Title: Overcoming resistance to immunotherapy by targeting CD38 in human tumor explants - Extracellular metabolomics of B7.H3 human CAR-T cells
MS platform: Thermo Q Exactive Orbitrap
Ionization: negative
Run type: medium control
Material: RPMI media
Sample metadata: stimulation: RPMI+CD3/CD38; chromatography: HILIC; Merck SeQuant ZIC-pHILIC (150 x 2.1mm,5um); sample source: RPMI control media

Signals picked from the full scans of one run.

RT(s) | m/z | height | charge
791 | 94.993 | 2.5e5 | -
795 | 298.913 | 2.6e5 | -
797 | 194.905 | 8.7e5 | -
797 | 240.053 | 3.8e5 | -
799 | 323.146 | 4.6e5 | 1
802 | 232.924 | 1.3e6 | -
802 | 231.014 | 3.8e5 | 1
802 | 159.030 | 3.6e5 | -
802 | 485.198 | 3.4e5 | 1
802 | 321.046 | 2.6e5 | 1
807 | 245.030 | 2.7e5 | -
808 | 204.998 | 2.5e5 | -
809 | 161.009 | 3.3e5 | -
810 | 145.103 | 3.6e5 | -
811 | 313.185 | 1.8e6 | 1
811 | 203.088 | 3.8e5 | 1
811 | 320.063 | 3.8e5 | -
811 | 265.056 | 3.7e5 | -
812 | 153.112 | 2.3e6 | -
812 | 347.025 | 2.0e6 | 1
812 | 185.090 | 7.0e5 | 1
812 | 124.988 | 4.7e5 | -
812 | 298.056 | 3.9e5 | 1
813 | 130.087 | 1.2e6 | -
813 | 142.998 | 9.9e5 | 1
813 | 129.019 | 7.8e5 | -
813 | 140.983 | 2.8e5 | -
813 | 321.059 | 2.3e5 | -
813 | 291.054 | 2.2e5 | -
815 | 239.140 | 2.3e5 | -
816 | 94.993 | 2.7e5 | -
820 | 217.035 | 3.9e5 | -
820 | 233.030 | 2.8e5 | -
824 | 127.003 | 1.6e6 | 1
824 | 115.003 | 4.4e5 | -
824 | 427.053 | 2.4e5 | -
825 | 129.019 | 6.5e5 | -
825 | 341.192 | 5.5e5 | 1
825 | 145.014 | 3.5e5 | -
826 | 235.078 | 4.4e5 | -
829 | 293.063 | 2.7e5 | -
830 | 391.179 | 4.7e5 | 1
831 | 95.980 | 1.0e6 | -
831 | 113.024 | 8.4e5 | -
833 | 126.056 | 7.2e5 | -
833 | 117.019 | 4.1e5 | -
833 | 445.192 | 2.9e5 | -
833 | 739.404 | 2.8e5 | -
834 | 197.958 | 2.3e5 | -
836 | 76.970 | 1.3e6 | -
837 | 164.056 | 3.9e5 | -
838 | 178.059 | 1.3e6 | -
839 | 135.045 | 4.9e5 | -
839 | 891.535 | 4.6e5 | -
839 | 619.306 | 3.8e5 | 1
839 | 173.118 | 2.8e5 | -
839 | 196.089 | 2.6e5 | -
840 | 173.112 | 1.9e6 | -
840 | 211.060 | 4.9e5 | -
840 | 131.087 | 4.9e5 | -
840 | 131.077 | 4.8e5 | -
840 | 131.089 | 2.3e5 | -
841 | 557.304 | 3.9e5 | 1
841 | 271.080 | 3.6e5 | -
841 | 718.426 | 3.1e5 | -
842 | 869.554 | 1.0e6 | 1
842 | 213.084 | 5.4e5 | -
842 | 209.081 | 3.1e5 | -
842 | 112.088 | 2.3e5 | -
842 | 77.274 | 2.3e5 | -
844 | 543.311 | 6.7e5 | -
844 | 138.093 | 4.8e5 | -
844 | 531.334 | 4.7e5 | 1
844 | 251.094 | 4.5e5 | -
844 | 383.192 | 3.4e5 | -
844 | 705.450 | 3.3e5 | -
845 | 173.097 | 2.2e6 | -
845 | 131.078 | 5.2e5 | -
845 | 132.079 | 4.4e5 | -
845 | 347.069 | 4.3e5 | -
845 | 173.164 | 4.1e5 | -
845 | 173.077 | 4.0e5 | -
845 | 173.129 | 3.1e5 | -
845 | 131.078 | 3.0e5 | -
845 | 173.042 | 3.0e5 | -
846 | 717.423 | 9.8e5 | -
846 | 370.202 | 7.8e5 | -
846 | 94.993 | 3.3e5 | -
846 | 369.186 | 3.2e5 | -
846 | 357.224 | 2.6e5 | -
847 | 581.263 | 2.4e5 | -
848 | 154.062 | 7.2e5 | -
848 | 385.172 | 5.2e5 | -
849 | 96.977 | 6.4e5 | -
851 | 169.098 | 4.5e5 | -
852 | 130.087 | 1.4e6 | -
853 | 565.292 | 7.1e5 | -
856 | 94.993 | 3.3e5 | -
857 | 130.087 | 1.2e6 | -
857 | 391.179 | 5.8e5 | 1
859 | 174.954 | 7.7e5 | -
859 | 155.947 | 3.7e5 | 1
859 | 233.924 | 2.9e5 | -
859 | 234.921 | 2.3e5 | -
860 | 232.924 | 1.8e6 | -
860 | 173.957 | 1.2e6 | 1
860 | 235.078 | 5.3e5 | 1
861 | 95.980 | 8.7e5 | -
862 | 301.050 | 2.3e5 | -
863 | 235.953 | 2.9e5 | -
866 | 313.930 | 3.3e5 | -
867 | 187.120 | 1.2e6 | 1
867 | 130.087 | 1.1e6 | -
867 | 232.976 | 4.0e5 | -
869 | 208.934 | 8.5e5 | -
870 | 347.025 | 1.4e6 | 1
870 | 210.931 | 3.4e5 | -
873 | 286.911 | 3.7e5 | -
874 | 272.992 | 3.0e5 | -
877 | 116.928 | 1.7e6 | -
879 | 333.046 | 2.7e5 | -
883 | 196.903 | 7.1e5 | -
883 | 94.993 | 3.7e5 | -
884 | 192.911 | 8.8e5 | -
884 | 435.045 | 8.3e5 | 1
886 | 116.928 | 2.4e6 | -
886 | 273.882 | 1.3e6 | 1
886 | 313.004 | 2.2e5 | -
887 | 350.860 | 1.2e6 | 1
887 | 274.880 | 5.5e5 | -
887 | 117.928 | 2.9e5 | -
887 | 428.837 | 2.4e5 | 1
888 | 270.888 | 3.1e5 | -
889 | 145.098 | 1.2e6 | -
893 | 149.009 | 5.5e5 | -
896 | 89.024 | 1.9e6 | -
896 | 258.920 | 7.5e5 | -
903 | 114.933 | 2.7e5 | -
908 | 390.981 | 2.5e5 | -
909 | 130.087 | 9.9e5 | -
909 | 165.019 | 6.1e5 | -
920 | 184.000 | 6.8e5 | -
926 | 238.891 | 1.4e6 | -
926 | 113.024 | 5.7e5 | -
927 | 170.997 | 3.5e5 | -
927 | 260.873 | 2.7e5 | -
927 | 174.947 | 2.4e5 | -
928 | 96.969 | 8.8e5 | -
928 | 414.876 | 2.3e5 | -
929 | 396.865 | 2.7e5 | -
930 | 406.902 | 1.1e6 | -
930 | 328.925 | 4.8e5 | -
930 | 298.913 | 3.8e5 | -
932 | 411.089 | 2.8e5 | -
933 | 198.954 | 9.2e5 | -
933 | 336.898 | 6.7e5 | 1
933 | 242.961 | 3.4e5 | -
934 | 407.902 | 2.3e5 | -
936 | 484.879 | 5.2e5 | -
936 | 292.891 | 4.8e5 | -
936 | 474.842 | 3.0e5 | -
941 | 310.902 | 4.7e5 | -
941 | 370.869 | 2.4e5 | -
942 | 94.993 | 4.4e5 | -
946 | 130.087 | 8.7e5 | -
946 | 276.931 | 4.0e5 | -
947 | 100.985 | 8.0e5 | -
951 | 467.141 | 2.7e5 | -
955 | 100.985 | 7.7e5 | -
960 | 130.087 | 7.8e5 | -
960 | 175.024 | 2.8e5 | -
964 | 135.945 | 4.5e5 | -
968 | 128.035 | 1.9e6 | -
968 | 101.024 | 1.7e6 | -
970 | 130.087 | 9.0e5 | -
971 | 100.985 | 8.5e5 | -
979 | 320.895 | 2.6e5 | -
983 | 250.947 | 3.4e5 | -
986 | 130.087 | 8.6e5 | -
986 | 94.993 | 5.2e5 | -
990 | 270.007 | 4.5e5 | 1
991 | 130.087 | 7.9e5 | -
991 | 96.969 | 7.5e5 | -
995 | 95.980 | 7.2e5 | -
999 | 94.993 | 5.1e5 | -
1002 | 130.087 | 8.1e5 | -
1004 | 100.985 | 1.1e6 | -
1008 | 96.969 | 7.2e5 | -
1008 | 154.959 | 2.5e5 | -
1012 | 94.993 | 5.2e5 | -
1014 | 96.969 | 6.9e5 | -
1021 | 95.980 | 7.1e5 | -
1021 | 172.970 | 3.8e5 | -
1027 | 235.953 | 2.3e5 | -
1031 | 313.930 | 3.2e5 | -
1033 | 96.970 | 6.9e5 | -
1037 | 122.967 | 1.0e6 | -
1044 | 204.913 | 2.6e5 | -
1046 | 244.905 | 3.9e5 | -
1046 | 180.958 | 2.7e5 | -
